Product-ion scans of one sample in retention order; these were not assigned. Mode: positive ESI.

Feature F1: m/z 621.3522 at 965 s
249.0146=6% 325.1917=4% 367.2674=10% 437.2046=11% 438.2258=6%
452.2982=5% 487.3299=4% 525.5221=4% 561.3135=4% 576.7443=4%
602.1948=5% 602.4968=5% 603.4094=7% 619.3931=100%

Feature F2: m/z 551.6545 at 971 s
237.1722=22% 241.1699=22% 253.0576=38% 295.1234=79% 296.2670=25%
297.2956=19% 298.3223=62% 323.3257=68% 324.2805=92% 328.1422=24%
338.1850=46% 339.1308=21% 400.2935=21% 425.2628=30% 461.0983=19%
465.1970=42% 467.2408=26% 477.2501=19% 505.4033=23% 507.1368=80%
509.3484=100% 510.2805=46% 511.3682=21% 519.1890=21% 532.3364=27%
533.2873=22% 534.3523=39% 535.0491=20%

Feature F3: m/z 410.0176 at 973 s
134.1133=17% 162.1111=31% 190.0558=58% 191.0351=5% 195.0949=4%
283.1670=100% 284.1420=19% 289.0477=27% 290.0153=4% 322.2331=9%
336.2664=9% 363.1736=6% 391.2159=6%

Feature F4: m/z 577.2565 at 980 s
237.0751=5% 239.0786=5% 253.0751=10% 254.1287=7% 295.1312=39%
296.2405=6% 324.2833=5% 393.1470=9% 464.2435=6% 513.2421=6%
529.2745=5% 533.3146=4% 535.3571=64% 536.3934=27% 537.4502=5%
559.1167=6% 575.3792=100%

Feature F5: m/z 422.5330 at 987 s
120.0975=5% 134.0897=57% 135.0948=7% 148.0999=17% 195.0859=19%
210.1029=6% 239.0768=4% 274.2150=6% 296.2175=16% 322.2419=14%
336.2459=100% 337.2638=55% 338.2575=9% 350.2623=12% 377.0838=6%
377.3256=5% 393.1407=4%

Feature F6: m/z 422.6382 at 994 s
120.1575=4% 134.0826=34% 135.1389=6% 148.1002=11% 195.0477=6%
296.2099=7% 322.2285=10% 336.2351=100% 337.2442=44% 350.2074=9%
351.2549=5%

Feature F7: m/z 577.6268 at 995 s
175.0207=60% 214.0842=73% 232.0216=74% 266.2441=42% 272.1158=55%
296.1724=40% 323.1791=56% 327.0656=44% 339.2665=68% 340.8456=62%
349.1155=53% 355.1155=56% 393.0699=97% 421.0846=41% 447.3342=53%
450.9114=76% 529.4279=42% 532.1787=48% 532.4200=42% 533.4330=41%
535.4420=100% 543.8347=65% 551.0656=71% 559.6005=40% 560.2411=55%
561.0220=64% 575.3925=41% 575.6572=48%

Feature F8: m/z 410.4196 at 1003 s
134.1516=9% 162.1032=30% 190.0575=71% 191.0542=7% 283.1461=100%
284.1516=25% 289.0651=20% 363.2324=9% 391.2430=5%

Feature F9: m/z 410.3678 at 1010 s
134.1096=6% 162.0731=28% 190.0766=64% 191.0273=6% 195.1292=6%
283.1473=100% 284.1272=21% 288.8076=6% 289.0971=20% 363.2633=5%
391.1763=5%

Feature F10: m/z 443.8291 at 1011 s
217.1155=15% 235.0544=16% 249.1432=10% 261.1053=100% 262.0753=11%
263.2948=18% 265.0893=15% 271.0538=37% 282.0845=12% 288.1910=15%
294.1389=24% 302.1155=10% 309.2407=16% 315.0673=21% 337.1207=27%
340.3638=12% 371.2346=22% 387.1572=22% 398.2949=25% 399.3098=16%
403.2292=13% 415.2079=13% 423.2765=19% 425.2617=58% 426.2740=14%
427.1777=13% 428.2601=16% 435.3032=22%

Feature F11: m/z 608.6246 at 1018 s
227.1155=28% 261.0528=35% 266.8974=26% 268.1690=37% 268.9549=46%
284.9136=34% 323.2814=26% 330.2383=35% 351.2386=30% 354.2952=25%
354.9034=61% 384.9594=26% 423.2718=26% 439.7720=27% 460.3036=55%
469.1508=49% 488.1470=24% 493.0846=56% 495.1714=39% 496.2408=81%
509.3504=24% 541.6337=46% 549.3457=61% 551.2131=100% 589.5161=32%
590.3694=48% 591.3350=40% 597.8968=39%

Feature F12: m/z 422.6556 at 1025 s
134.1159=7% 148.1180=7% 195.0591=25% 322.2843=10% 336.2447=100%
337.2394=35% 350.2001=10% 350.4211=5% 351.2424=11% 375.1269=6%
377.0000=7% 377.2466=15% 400.2200=4% 405.2505=5%

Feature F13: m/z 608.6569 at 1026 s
218.9591=5% 268.9507=13% 271.0458=6% 284.9241=12% 310.0942=5%
329.0536=5% 339.1447=9% 354.3013=8% 354.9896=100% 375.2416=7%
407.1816=4% 435.1858=7% 438.1609=5% 495.2754=6% 549.3952=4%
551.0981=7% 551.3547=7% 561.1950=6% 564.2927=10% 571.3350=7%
572.2227=5% 574.9636=6% 583.3352=6% 589.3040=24% 590.4785=5%
591.3832=10% 592.4752=6% 607.0621=8%

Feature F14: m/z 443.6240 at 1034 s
142.9311=10% 235.1401=15% 261.1306=100% 261.9774=14% 263.1072=10%
274.8989=11% 285.1103=14% 286.1472=10% 287.1731=14% 306.8511=18%
315.1407=37% 329.2350=12% 332.1510=10% 335.1089=15% 337.1194=11%
344.1788=15% 345.1242=14% 371.2383=10% 394.2681=11% 397.2330=23%
399.1840=14% 415.7096=14% 421.8343=20% 423.8817=11% 424.2370=14%
425.2127=55% 426.2791=11% 427.2920=38%

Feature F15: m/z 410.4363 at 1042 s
134.0902=11% 162.1226=35% 163.1525=4% 190.0403=74% 191.0759=6%
283.1777=100% 284.1982=21% 289.0651=21% 363.1962=7%

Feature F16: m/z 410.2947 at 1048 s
134.0700=9% 162.0931=36% 190.0735=59% 191.0449=8% 283.1599=100%
284.1169=14% 287.1354=5% 288.2215=4% 289.0496=20%

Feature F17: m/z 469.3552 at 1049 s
283.1050=45% 299.1933=84% 300.2401=39% 327.1911=54% 328.2521=61%
329.1755=61% 335.0602=48% 336.1230=40% 337.1331=100% 338.0893=32%
339.0864=85% 340.1577=51% 341.1134=37% 342.1535=32% 355.1133=37%
372.1902=38% 386.2349=39% 386.7044=46% 392.1567=52% 405.2533=43%
407.2313=56% 412.7082=33% 413.3214=38% 419.2640=50% 424.8388=38%
432.7438=60% 433.2813=57% 434.2989=91%

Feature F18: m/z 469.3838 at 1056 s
299.2726=36% 327.2368=36% 327.7175=37% 328.1898=34% 329.2393=22%
335.1093=36% 337.1409=100% 338.0916=30% 339.1030=67% 341.1318=22%
342.1780=24% 376.2892=27% 384.1037=31% 385.7277=26% 391.1924=25%
398.2160=27% 400.2211=25% 406.2881=23% 407.2436=37% 413.7523=24%
418.2915=20% 419.1913=52% 428.2297=22% 433.2359=35% 434.2384=50%
435.2796=36% 440.3128=25% 441.2574=21%

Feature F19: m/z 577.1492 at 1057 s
235.1916=11% 239.2312=14% 247.1648=10% 251.1219=12% 263.2707=7%
265.1801=14% 265.3080=7% 306.9590=7% 326.1988=12% 337.0969=12%
339.0882=15% 341.1677=8% 393.1483=13% 405.2327=6% 447.1971=11%
452.7104=8% 500.2407=6% 533.2505=8% 535.1114=6% 543.3179=6%
547.2751=6% 552.8888=10% 554.2001=8% 557.1624=6% 557.7258=6%
560.4014=6% 573.8555=6% 575.3680=100%

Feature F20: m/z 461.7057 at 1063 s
138.0735=5% 151.0611=11% 153.0777=14% 167.0316=15% 177.1178=7%
181.0668=100% 182.1056=44% 191.0928=6% 429.3450=33% 430.3518=7%
452.2629=4%

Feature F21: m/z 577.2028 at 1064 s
183.1872=16% 211.1690=31% 237.1848=10% 239.1103=17% 251.1498=25%
263.2706=17% 265.2914=18% 326.1996=46% 327.1039=11% 339.1688=13%
346.2719=10% 393.1721=26% 438.7718=10% 461.2303=44% 484.1223=18%
519.4597=10% 523.2737=10% 532.2454=11% 539.6516=15% 546.1472=17%
548.7460=12% 550.0195=15% 552.6194=10% 555.2032=10% 557.3738=16%
558.3884=16% 569.2551=10% 575.3430=100%

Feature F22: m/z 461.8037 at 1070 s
151.0737=11% 153.0893=14% 167.0768=9% 177.0677=9% 181.0754=100%
182.0509=23% 191.0685=6% 401.3318=4% 429.4016=30% 430.3514=8%

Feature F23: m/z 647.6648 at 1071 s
234.9771=9% 291.0602=14% 329.1801=14% 347.1620=12% 385.1925=37%
386.1847=10% 403.1402=5% 423.2065=8% 441.2673=100% 442.2663=19%
535.2637=6% 591.3324=47% 592.3077=19% 622.6107=7%

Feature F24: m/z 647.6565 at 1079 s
235.0468=14% 291.0974=24% 292.1209=6% 311.1044=4% 329.1298=18%
330.1305=11% 347.1779=17% 367.1422=4% 385.2213=41% 386.2602=11%
423.1345=4% 441.2723=100% 442.2704=36% 443.2604=6% 479.1810=4%
535.2486=7% 557.2651=7% 591.3496=50% 592.2947=19% 593.2474=4%
600.2592=4% 602.1361=4% 603.2756=5% 605.5736=8% 620.2453=5%
627.9620=4% 629.3562=7% 636.5968=5%

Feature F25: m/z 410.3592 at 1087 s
134.1246=9% 162.0874=27% 190.0426=68% 190.9910=6% 283.1444=100%
284.1498=25% 288.8374=9% 289.1219=15% 379.1244=4%

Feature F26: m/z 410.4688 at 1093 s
134.1505=5% 162.1064=28% 163.0986=5% 190.0377=77% 191.0403=8%
283.1774=100% 284.1239=19% 288.9854=22%

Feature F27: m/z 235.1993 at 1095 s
117.0508=13% 119.1472=25% 131.0966=18% 133.1313=15% 135.1245=9%
139.0554=10% 147.1376=53% 157.0913=54% 159.1170=73% 161.1226=38%
165.1166=16% 174.1287=9% 175.1006=85% 176.1057=20% 177.0576=9%
179.0998=19% 185.0384=31% 187.1870=9% 189.0932=100% 191.1944=41%
192.0674=27% 193.0419=13% 199.1585=10% 203.1101=28% 205.0350=16%
207.1466=33% 215.0652=15% 217.1230=76%

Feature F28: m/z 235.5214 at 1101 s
107.0863=11% 119.0594=8% 121.1005=11% 139.0883=11% 144.0802=9%
147.1139=39% 157.0699=45% 159.1229=86% 161.1053=31% 165.1133=13%
173.1057=11% 175.1299=84% 176.1096=18% 179.0625=21% 185.0792=39%
187.9761=9% 189.1207=86% 191.1205=43% 192.0562=39% 193.0838=12%
194.8765=8% 199.1486=13% 203.0506=30% 207.1082=43% 216.0733=9%
217.1321=100% 217.9148=23% 218.9384=8%

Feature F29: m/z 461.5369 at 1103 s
137.0476=8% 153.0992=33% 167.0196=8% 177.0739=16% 181.0549=98%
182.0965=11% 191.0729=11% 328.1481=7% 361.8942=100% 362.8121=13%
363.9314=10% 380.3244=7% 392.2709=10% 398.1117=13% 401.9641=7%
417.0572=10% 429.2924=35% 430.3849=20% 433.7885=11% 437.3987=8%
438.2216=7% 438.7911=7% 441.8701=13% 442.7807=15% 443.1769=13%
443.6797=9% 445.0130=11% 459.8398=8%

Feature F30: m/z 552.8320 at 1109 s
359.8861=14% 361.8974=100% 362.9118=11% 455.2228=14% 472.2689=5%
475.1616=5% 490.3424=7% 490.5748=7% 490.8595=9% 491.5239=19%
491.9522=18% 492.4117=11% 493.0912=11% 493.5760=12% 494.2097=6%
494.4850=6% 495.0309=7% 495.9045=8% 496.7610=6% 497.1350=5%
497.9760=6% 522.5383=11% 523.3145=10% 523.5879=9% 523.7709=6%
523.9574=8% 533.9293=6% 535.5430=7%

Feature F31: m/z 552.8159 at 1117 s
359.8692=11% 361.9081=100% 362.8621=17% 455.2064=11% 471.6801=16%
473.2890=8% 474.2487=9% 489.5831=8% 490.0864=7% 490.9540=15%
491.4503=19% 491.7502=11% 492.0085=16% 492.2714=16% 492.5994=13%
492.8989=14% 493.4198=10% 493.9111=7% 494.4206=12% 494.7224=8%
497.1105=7% 499.6877=8% 507.2077=7% 522.7064=9% 523.2529=21%
523.6501=21% 530.8226=7% 534.8215=6%

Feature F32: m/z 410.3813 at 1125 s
134.1198=9% 162.1026=35% 190.0652=65% 283.1772=100% 284.1676=20%
288.8897=16% 289.1292=8%

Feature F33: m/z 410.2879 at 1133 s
134.1170=6% 162.1103=24% 190.0699=69% 191.0823=10% 283.1593=100%
284.1590=20% 288.8601=12% 289.1323=10%

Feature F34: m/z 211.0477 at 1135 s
105.1317=33% 135.0779=26% 137.0447=33% 161.0528=21% 173.1298=52%
175.0864=42% 176.0843=27% 190.8028=37% 191.2355=44% 193.0638=86%
194.0181=100% 194.9919=20%

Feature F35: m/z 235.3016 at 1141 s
105.1263=21% 119.1411=15% 131.0616=14% 133.1050=24% 135.1157=17%
147.0792=44% 151.1098=14% 152.9814=13% 155.0726=16% 157.0970=59%
159.1421=83% 161.0513=44% 165.0785=13% 173.0981=21% 175.1191=92%
176.0779=25% 179.0563=22% 185.0823=37% 189.1656=100% 189.9934=13%
191.1168=48% 192.0443=46% 193.0481=45% 199.1289=27% 203.1256=40%
207.1139=46% 215.1176=23% 217.0718=87%

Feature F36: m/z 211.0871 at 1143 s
105.1408=6% 107.0968=6% 110.9907=19% 123.0172=100% 131.0532=14%
135.0531=13% 139.0440=21% 140.9853=4% 145.1781=17% 152.9594=25%
161.1108=4% 163.2091=18% 165.0197=9% 167.0218=27% 167.9910=93%
173.0219=97% 175.0892=69% 181.0532=24% 183.0838=15% 189.9585=6%
191.0084=93% 192.9848=90% 194.0885=4%

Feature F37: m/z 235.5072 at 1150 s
119.0686=19% 137.0433=15% 139.0457=12% 144.9953=11% 147.0530=13%
151.0664=14% 153.0338=37% 157.0855=33% 159.0861=21% 161.1582=18%
163.0979=9% 165.1472=14% 167.0948=10% 171.1229=19% 174.2033=9%
175.0521=42% 176.0486=10% 177.1448=11% 179.0440=51% 185.0192=14%
187.1436=9% 189.1396=35% 191.1137=11% 192.0416=14% 193.0611=9%
199.0646=20% 207.1495=11% 217.1522=100%

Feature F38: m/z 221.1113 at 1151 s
111.0059=86% 112.0223=12% 119.0841=30% 121.1518=12% 123.1153=27%
127.0843=9% 133.1156=34% 135.1775=16% 147.1107=9% 149.0484=15%
155.0529=10% 157.1157=21% 158.9483=10% 163.1464=27% 175.1172=18%
177.0384=17% 179.1780=30% 191.1144=19% 193.1157=19% 194.0849=19%
194.9723=73% 201.0070=100% 201.2589=22% 202.9567=12% 203.2574=55%
203.8540=13%

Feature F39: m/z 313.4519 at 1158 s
109.1385=37% 110.0479=30% 123.0299=29% 137.1373=15% 157.0844=15%
165.0845=14% 172.2093=15% 197.0530=30% 203.1786=24% 205.1152=16%
211.0224=13% 220.7758=22% 221.1799=17% 227.0915=15% 239.2430=45%
255.8341=22% 257.2407=100% 264.0531=19% 268.0162=17% 285.7108=19%
292.0274=25% 294.7650=25% 295.0378=27% 302.8344=22% 305.8062=40%
309.2099=14% 309.8657=20% 310.1561=18%

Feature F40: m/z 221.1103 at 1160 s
111.0394=35% 121.1089=50% 122.0959=79% 125.1402=47% 135.0529=33%
137.0673=39% 145.0995=30% 147.1782=30% 159.1594=32% 161.0518=53%
163.0842=48% 166.9590=30% 173.1466=49% 174.0219=23% 176.9305=52%
177.1743=36% 179.0610=36% 183.0531=64% 184.0864=91% 191.0204=25%
192.8828=61% 196.8869=100% 198.8965=30% 201.0945=46% 202.0283=90%
203.9119=80% 204.9913=34% 217.1786=48%

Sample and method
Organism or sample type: Fungi
Acquired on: amaZon X
Preparation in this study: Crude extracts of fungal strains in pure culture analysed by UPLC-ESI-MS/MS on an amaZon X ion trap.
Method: UPLC-ESI-MS/MS, amaZon X
Setting: root endosphere isolate
Material: crude extract of pure fungal culture
Dataset: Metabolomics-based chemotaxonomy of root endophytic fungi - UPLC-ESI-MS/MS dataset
